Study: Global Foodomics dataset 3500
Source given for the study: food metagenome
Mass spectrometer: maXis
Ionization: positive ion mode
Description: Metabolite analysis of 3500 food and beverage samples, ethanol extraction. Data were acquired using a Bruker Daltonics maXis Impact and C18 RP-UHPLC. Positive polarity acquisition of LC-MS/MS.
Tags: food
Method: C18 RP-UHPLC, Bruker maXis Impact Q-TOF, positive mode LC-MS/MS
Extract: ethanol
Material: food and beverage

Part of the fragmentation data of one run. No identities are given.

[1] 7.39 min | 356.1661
M/Z: 107.048, 108.051, 188.107, 202.119, 217.146, 218.150, 233.098, 234.058, 234.093, 235.095, 250.123, 251.126, 308.167
relative abundance: 30, 4, 13, 6, 50, 7, 4, 4, 100, 10, 39, 9, 4

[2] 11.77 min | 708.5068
M/Z: 439.200, 440.199, 495.265, 496.270, 497.268, 551.327, 552.330, 553.331, 607.389, 608.391, 609.391, 663.451, 664.454, 665.459
relative abundance: 8, 3, 64, 19, 3, 82, 29, 9, 100, 43, 9, 83, 47, 9

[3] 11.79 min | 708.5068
M/Z: 439.205, 495.260, 496.263, 497.266, 551.327, 552.331, 553.329, 607.390, 608.392, 609.396, 663.451, 664.456, 665.459, 708.505
relative abundance: 9, 56, 27, 3, 95, 29, 6, 100, 46, 8, 85, 44, 14, 4

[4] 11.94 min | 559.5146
M/Z: 559.370, 559.408, 559.514
relative abundance: 2, 1, 100

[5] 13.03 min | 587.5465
M/Z: 587.435, 587.545
relative abundance: 4, 100

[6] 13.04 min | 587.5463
M/Z: 587.406, 587.443, 587.548
relative abundance: 2, 2, 100
